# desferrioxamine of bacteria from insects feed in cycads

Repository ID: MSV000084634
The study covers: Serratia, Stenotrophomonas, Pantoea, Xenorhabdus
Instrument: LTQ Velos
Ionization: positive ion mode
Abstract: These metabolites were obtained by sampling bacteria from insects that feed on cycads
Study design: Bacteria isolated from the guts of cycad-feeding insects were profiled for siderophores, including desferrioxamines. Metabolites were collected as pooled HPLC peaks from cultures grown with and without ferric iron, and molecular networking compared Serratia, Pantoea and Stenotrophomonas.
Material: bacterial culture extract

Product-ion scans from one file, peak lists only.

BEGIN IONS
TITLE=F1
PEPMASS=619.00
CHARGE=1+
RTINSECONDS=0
226.046 107
244.053 292
358.064 42
373.133 90
376.066 261
391.128 488
473.048 33
488.112 70
491.022 56
601.078 999
601.761 60
END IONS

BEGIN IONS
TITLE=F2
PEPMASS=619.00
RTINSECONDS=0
226.070 105
244.078 262
358.082 36
373.147 88
376.085 251
391.133 451
473.062 33
488.109 56
491.068 54
601.130 999
END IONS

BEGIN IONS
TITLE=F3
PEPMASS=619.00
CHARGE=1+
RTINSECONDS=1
226.030 112
244.037 290
358.051 40
373.125 92
376.056 256
391.122 480
473.044 33
488.094 65
491.030 55
601.071 999
601.705 58
END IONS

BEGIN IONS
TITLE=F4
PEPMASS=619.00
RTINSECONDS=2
226.046 107
244.062 273
245.027 30
358.081 42
373.136 84
376.083 262
391.132 465
473.077 35
488.079 62
491.026 51
601.111 999
END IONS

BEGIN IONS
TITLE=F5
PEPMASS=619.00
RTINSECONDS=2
226.057 100
244.089 274
358.107 36
373.172 89
376.103 251
391.163 467
488.123 63
491.078 55
601.160 999
END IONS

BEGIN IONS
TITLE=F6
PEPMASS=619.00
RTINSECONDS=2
226.054 95
244.093 254
358.087 36
373.165 86
376.104 244
391.163 453
473.083 32
488.151 60
491.097 51
601.143 999
END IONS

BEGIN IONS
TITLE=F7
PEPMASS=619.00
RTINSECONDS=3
226.053 97
244.071 266
358.081 36
373.143 86
376.088 254
391.151 462
473.083 31
488.111 59
491.074 52
601.142 999
END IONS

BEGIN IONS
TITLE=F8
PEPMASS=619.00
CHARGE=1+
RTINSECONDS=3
226.042 112
244.063 294
358.067 39
373.130 99
376.074 270
391.129 503
473.033 39
488.082 61
491.049 56
601.078 999
601.776 64
END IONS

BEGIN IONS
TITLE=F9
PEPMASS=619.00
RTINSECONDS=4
226.046 100
244.073 253
358.092 36
373.152 89
376.102 248
391.156 468
473.071 35
488.115 59
491.062 50
601.150 999
END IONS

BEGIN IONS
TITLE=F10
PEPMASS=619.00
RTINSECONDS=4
226.037 97
244.060 269
358.076 34
373.130 78
376.056 250
391.109 439
473.054 33
488.091 59
491.051 50
601.113 999
END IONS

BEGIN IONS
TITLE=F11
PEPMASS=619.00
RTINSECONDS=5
226.046 99
244.072 265
358.078 38
373.140 85
376.095 254
391.126 446
473.071 31
488.140 62
491.071 51
601.134 999
END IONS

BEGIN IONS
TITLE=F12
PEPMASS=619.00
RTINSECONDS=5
226.054 100
244.080 263
358.086 38
373.158 87
376.113 244
391.132 434
473.064 33
488.128 60
491.068 54
601.151 999
END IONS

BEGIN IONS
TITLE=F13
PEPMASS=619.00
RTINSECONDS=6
226.044 105
244.068 272
358.092 41
373.132 89
376.081 259
391.135 471
473.055 35
488.118 62
491.066 52
601.118 999
END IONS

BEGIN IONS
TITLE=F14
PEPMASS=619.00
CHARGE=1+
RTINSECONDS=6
226.040 101
244.070 262
358.089 37
373.140 87
376.065 244
391.143 449
473.101 39
488.109 58
491.068 50
601.152 999
END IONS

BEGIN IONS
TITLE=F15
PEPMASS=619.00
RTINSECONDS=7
226.063 106
244.075 263
358.076 38
373.151 86
376.093 250
391.153 461
488.130 65
491.069 51
601.146 999
END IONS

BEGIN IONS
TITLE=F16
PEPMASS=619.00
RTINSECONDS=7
226.078 98
244.087 254
358.086 37
373.134 82
376.105 242
391.164 456
473.103 31
488.143 60
491.083 47
601.158 999
END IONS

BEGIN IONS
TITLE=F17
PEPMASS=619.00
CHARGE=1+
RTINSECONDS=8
226.045 104
244.083 277
358.092 37
373.145 92
376.108 251
391.153 466
473.064 33
488.122 66
491.072 53
601.137 999
END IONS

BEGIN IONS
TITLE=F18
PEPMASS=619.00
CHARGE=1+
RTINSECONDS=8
226.038 113
244.064 292
245.041 30
358.074 42
373.139 94
376.067 274
391.114 480
473.063 35
488.113 64
491.065 53
601.082 999
601.771 61
END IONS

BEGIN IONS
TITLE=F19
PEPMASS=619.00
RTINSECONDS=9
226.056 105
244.075 263
358.092 37
373.138 92
376.096 250
391.156 469
473.065 33
488.136 63
491.066 50
601.149 999
END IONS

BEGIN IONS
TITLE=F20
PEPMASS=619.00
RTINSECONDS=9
226.049 101
244.075 260
358.093 37
373.152 86
376.094 254
391.150 454
473.055 33
488.109 57
491.080 53
601.143 999
END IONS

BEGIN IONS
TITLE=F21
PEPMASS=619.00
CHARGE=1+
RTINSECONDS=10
226.036 108
244.056 290
358.076 39
373.139 91
376.089 271
391.135 480
473.047 37
488.099 63
491.047 52
601.078 999
601.682 69
END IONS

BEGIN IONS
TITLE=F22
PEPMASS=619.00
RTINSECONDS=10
226.039 100
244.069 265
358.096 41
373.144 89
376.083 244
391.148 460
473.055 32
488.125 61
491.055 52
601.146 999
END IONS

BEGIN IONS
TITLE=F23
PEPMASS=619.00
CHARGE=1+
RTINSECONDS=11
226.026 111
244.056 294
358.069 40
373.124 95
376.075 280
391.125 499
473.050 37
488.097 65
491.037 55
601.074 999
601.695 60
END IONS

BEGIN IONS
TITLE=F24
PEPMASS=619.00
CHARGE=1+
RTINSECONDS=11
226.068 98
244.084 279
358.086 39
373.158 88
376.113 259
391.162 470
473.061 32
488.142 60
491.052 51
601.139 999
END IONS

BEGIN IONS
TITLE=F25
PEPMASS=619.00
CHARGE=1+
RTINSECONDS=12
226.047 104
244.072 276
358.089 39
373.158 92
376.101 264
391.154 476
473.098 36
488.117 62
491.088 56
601.122 999
601.778 57
END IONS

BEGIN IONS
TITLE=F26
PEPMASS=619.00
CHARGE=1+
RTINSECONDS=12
226.029 111
244.048 294
358.043 43
373.124 95
376.037 268
391.104 507
472.992 41
488.055 61
491.022 60
601.050 999
601.755 47
END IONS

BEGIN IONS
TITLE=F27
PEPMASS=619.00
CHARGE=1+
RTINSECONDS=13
226.056 92
244.076 252
358.097 35
373.157 77
376.097 229
391.133 396
488.135 54
491.092 45
601.146 999
601.872 34
END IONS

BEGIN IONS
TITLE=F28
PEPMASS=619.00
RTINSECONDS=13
226.032 101
244.056 266
358.066 39
373.127 89
376.083 249
391.115 449
473.047 34
488.106 64
491.058 48
601.120 999
END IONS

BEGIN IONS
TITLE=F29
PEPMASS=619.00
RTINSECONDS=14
226.048 103
244.065 266
358.062 38
373.142 90
376.085 255
391.143 461
473.059 35
488.121 63
491.055 53
601.118 999
END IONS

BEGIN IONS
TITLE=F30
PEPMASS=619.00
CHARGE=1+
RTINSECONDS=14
226.050 109
244.061 290
358.074 40
373.136 96
376.068 269
391.125 467
473.060 34
488.108 62
491.049 54
601.080 999
601.690 60
END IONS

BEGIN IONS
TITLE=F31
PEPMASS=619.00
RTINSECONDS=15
226.062 107
244.073 274
358.068 33
373.133 91
376.071 244
391.142 451
473.053 36
488.081 56
491.037 56
601.112 999
END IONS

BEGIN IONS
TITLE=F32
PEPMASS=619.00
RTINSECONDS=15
226.056 100
244.077 276
358.074 38
373.155 89
376.097 243
391.151 469
473.065 33
488.125 60
491.063 50
601.144 999
END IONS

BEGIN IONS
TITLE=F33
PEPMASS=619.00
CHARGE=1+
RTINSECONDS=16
226.053 105
244.071 289
358.096 39
373.151 89
376.088 268
391.139 493
473.056 34
488.136 66
491.043 56
601.101 999
601.763 73
END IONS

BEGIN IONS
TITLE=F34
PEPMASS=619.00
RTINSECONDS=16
226.042 105
244.078 263
358.088 38
373.160 91
376.087 261
391.149 466
473.089 37
488.123 58
491.072 49
601.145 999
END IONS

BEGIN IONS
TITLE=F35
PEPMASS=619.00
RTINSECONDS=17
226.052 103
244.065 274
358.082 36
373.143 87
376.084 260
391.117 441
473.063 31
488.109 60
491.041 49
601.121 999
END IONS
